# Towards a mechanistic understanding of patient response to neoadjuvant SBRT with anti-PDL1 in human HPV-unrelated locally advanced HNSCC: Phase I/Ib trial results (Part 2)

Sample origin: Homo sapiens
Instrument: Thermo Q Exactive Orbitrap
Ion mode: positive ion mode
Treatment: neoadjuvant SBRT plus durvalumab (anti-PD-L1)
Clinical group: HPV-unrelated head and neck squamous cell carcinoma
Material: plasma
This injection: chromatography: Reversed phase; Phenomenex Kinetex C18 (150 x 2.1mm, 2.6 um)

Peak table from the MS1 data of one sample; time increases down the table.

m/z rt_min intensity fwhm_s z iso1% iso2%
87.055 0.73 3.6e4 2 - - -
88.039 0.73 3.4e5 2 - - -
86.060 0.73 3.4e5 2 - - -
201.984 0.73 7.2e4 3 - - -
332.048 0.74 9.4e4 7 - - -
131.010 0.74 7.7e4 2 - - -
283.262 0.74 7.3e4 10 - - -
631.129 0.74 6.9e4 5 - - -
158.154 0.74 6.8e4 3 - - -
85.077 0.74 6.5e4 7 - - -
199.180 0.74 6.2e4 2 - - -
86.057 0.74 4.7e4 6 - - -
113.107 0.74 3.8e4 5 - - -
100.039 0.74 3.7e4 1 - - -
215.983 0.74 1.2e5 6 - - -
198.010 0.74 1.0e5 4 - - -
217.979 0.74 9.5e4 6 - - -
631.803 0.74 9.4e4 2 - - -
676.075 0.74 8.4e4 7 - - -
696.058 0.74 7.6e4 3 - - -
114.073 0.74 7.5e4 4 - - -
156.984 0.75 1.7e5 6 - - -
236.997 0.75 1.2e5 2 - - -
661.085 0.75 1.1e5 7 - - -
219.043 0.75 7.6e4 2 - - -
141.091 0.75 6.2e4 3 - - -
95.044 0.75 5.9e4 4 - - -
96.044 0.75 5.3e4 3 - - -
158.981 0.75 5.1e4 4 - - -
379.991 0.75 1.3e5 5 - - -
675.078 0.75 7.7e4 6 - - -
101.046 0.75 7.3e4 4 - - -
150.027 0.75 6.7e4 18 - - -
99.531 0.76 2.3e5 16 - - -
263.087 0.76 2.2e5 8 - - -
113.071 0.76 1.7e5 60 - - -
384.994 0.76 1.6e5 3 - - -
663.089 0.76 1.4e5 5 - - -
665.087 0.76 7.8e4 5 - - -
129.102 0.76 7.3e4 4 - - -
125.071 0.76 5.8e4 6 - - -
208.039 0.76 5.2e4 4 - - -
161.058 0.76 4.6e4 3 - - -
86.060 0.76 3.4e5 3 - - -
899.260 0.76 3.2e5 4 1 38 -
111.039 0.76 3.1e5 10 - - -
94.045 0.76 2.9e5 6 - - -
139.018 0.76 2.6e5 7 - - -
952.172 0.76 2.5e5 6 1 39 -
133.069 0.76 2.2e5 6 - - -
915.231 0.76 1.9e5 5 - - -
210.009 0.76 1.3e5 11 - - -
318.060 0.76 1.1e5 7 - - -
124.036 0.76 1.1e5 2 - - -
124.956 0.76 1.1e5 4 - - -
385.991 0.76 9.3e4 3 - - -
451.167 0.76 7.5e4 7 - - -
527.182 0.76 7.5e4 6 - - -
73.398 0.76 6.9e4 7 - - -
186.539 0.77 3.4e5 5 - - -
90.507 0.77 1.3e5 4 - - -
158.037 0.77 1.2e5 4 - - -
132.061 0.77 1.1e5 4 - - -
386.990 0.77 1.1e5 2 - - -
299.105 0.77 9.6e4 4 - - -
758.059 0.77 7.6e4 3 - - -
101.047 0.77 6.5e4 3 - - -
651.088 0.77 6.3e4 5 - - -
162.065 0.77 5.5e4 4 - - -
144.085 0.77 5.1e4 6 - - -
99.092 0.77 1.5e5 5 - - -
176.010 0.77 9.1e4 9 - - -
115.086 0.77 9.1e4 33 - - -
128.107 0.77 5.5e4 3 - - -
111.541 0.77 4.4e4 3 - - -
81.070 0.77 4.3e4 60 - - -
643.105 0.78 2.4e5 9 1 30 -
664.088 0.78 1.5e5 10 - - -
389.987 0.78 1.5e5 6 - - -
97.076 0.78 1.4e5 11 - - -
369.041 0.78 1.2e5 12 - - -
123.055 0.78 9.3e4 18 - - -
103.058 0.78 7.7e4 2 - - -
155.003 0.78 7.1e4 5 - - -
928.195 0.78 6.0e4 4 - - -
176.055 0.78 6.0e4 15 - - -
100.021 0.78 4.1e4 2 - - -
97.040 0.78 3.1e4 6 - - -
133.032 0.79 2.5e5 2 - - -
370.999 0.79 2.2e5 6 - - -
75.063 0.79 1.9e5 10 - - -
355.011 0.79 1.8e5 10 - - -
192.050 0.79 1.6e5 8 - - -
168.982 0.79 1.2e5 3 - - -
634.104 0.79 9.9e4 9 - - -
333.059 0.79 8.9e4 2 - - -
89.071 0.79 8.1e4 6 - - -
133.097 0.79 7.3e4 4 - - -
172.152 0.79 6.8e4 4 - - -
135.102 0.79 6.1e4 4 - - -
183.101 0.79 3.9e4 2 - - -
112.007 0.79 3.4e4 2 - - -
117.102 0.79 3.3e5 3 - - -
100.510 0.79 1.8e5 3 - - -
443.985 0.79 1.5e5 14 - - -
140.990 0.79 4.9e4 2 - - -
126.022 0.79 3.2e4 2 - - -
128.118 0.79 3.2e4 4 - - -
609.146 0.80 1.8e5 6 1 26 -
648.101 0.80 9.9e4 5 - - -
356.009 0.80 8.2e4 7 - - -
171.006 0.80 5.0e4 14 - - -
111.055 0.80 3.2e4 2 - - -
636.104 0.80 8.7e4 11 - - -
901.235 0.80 7.9e4 4 - - -
127.075 0.80 4.9e4 2 - - -
97.534 0.80 3.2e4 3 - - -
86.060 0.81 3.1e5 3 - - -
117.102 0.81 2.8e5 3 - - -
106.086 0.81 1.3e5 4 - - -
934.197 0.81 9.7e4 6 - - -
932.195 0.81 7.1e4 7 - - -
368.995 0.81 7.0e4 2 - - -
132.531 0.81 6.8e4 6 - - -
921.195 0.81 5.9e4 5 - - -
646.101 0.81 1.3e5 6 1 65 -
933.198 0.81 8.8e4 5 - - -
140.991 0.81 7.0e4 3 - - -
736.076 0.81 5.9e4 5 - - -
199.180 0.81 5.0e4 12 - - -
249.096 0.81 3.6e4 4 - - -
112.520 0.82 5.8e4 4 - - -
146.117 0.82 4.6e4 8 - - -
101.107 0.82 2.6e4 3 - - -
100.957 0.82 2.4e4 3 - - -
108.023 0.82 1.4e5 2 - - -
174.012 0.82 4.6e4 5 - - -
165.091 0.82 2.5e4 4 - - -
191.091 0.83 4.9e4 6 - - -
157.086 0.83 4.8e4 10 - - -
236.089 0.83 4.7e4 7 - - -
115.095 0.83 2.9e4 3 - - -
127.964 0.83 2.3e4 2 - - -
177.087 0.83 3.4e5 19 - - -
134.117 0.83 8.3e4 6 - - -
98.096 0.83 6.3e4 3 - - -
172.004 0.83 4.8e4 9 - - -
190.050 0.83 3.6e4 2 - - -
116.107 0.84 1.9e5 4 - - -
237.097 0.84 8.0e4 11 - - -
955.200 0.84 6.8e4 3 - - -
87.055 0.84 5.9e4 51 - - -
72.044 0.84 5.3e4 11 - - -
132.085 0.84 3.8e4 3 - - -
127.075 0.84 3.5e4 3 - - -
199.169 0.84 3.1e4 6 - - -
160.097 0.84 2.5e4 3 - - -
130.988 0.84 5.4e4 8 - - -
131.985 0.84 3.7e4 2 - - -
109.101 0.85 3.4e4 55 - - -
447.991 0.85 3.1e4 2 - - -
157.122 0.85 2.5e4 4 - - -
629.104 0.86 2.0e5 12 1 32 -
134.039 0.86 1.4e5 9 - - -
127.979 0.86 5.3e4 8 - - -
694.019 0.86 3.7e4 3 - - -
145.990 0.86 2.7e4 2 - - -
114.055 0.86 1.8e5 9 - - -
203.067 0.86 3.3e4 7 - - -
133.032 0.87 2.6e5 2 - - -
137.046 0.87 1.9e5 2 - - -
229.154 0.87 1.8e5 7 - - -
202.118 0.87 8.5e4 2 - - -
104.053 0.87 6.3e4 2 - - -
96.515 0.87 6.1e4 10 - - -
179.093 0.87 5.0e4 3 - - -
127.039 0.87 3.6e4 8 - - -
202.029 0.87 3.2e4 2 - - -
123.044 0.87 2.7e5 6 - - -
147.044 0.87 2.0e5 3 - - -
119.049 0.87 1.6e5 2 - - -
193.034 0.87 1.0e5 7 - - -
192.069 0.87 8.9e4 2 - - -
229.012 0.87 6.5e4 4 - - -
100.039 0.87 6.2e4 45 - - -
252.053 0.87 5.7e4 2 - - -
527.083 0.87 5.3e4 6 - - -
162.076 0.87 5.3e4 3 - - -
538.035 0.87 5.2e4 5 - - -
129.018 0.87 5.2e4 8 - - -
289.981 0.87 4.7e4 9 - - -
369.351 0.87 4.7e4 15 - - -
174.034 0.87 4.1e4 1 - - -
357.008 0.87 3.8e4 10 - - -
389.988 0.87 3.7e4 16 - - -
139.112 0.87 3.5e4 5 - - -
137.060 0.87 3.3e4 6 - - -
126.055 0.87 3.0e4 3 - - -
125.096 0.87 3.0e4 3 - - -
101.096 0.87 2.9e4 4 - - -
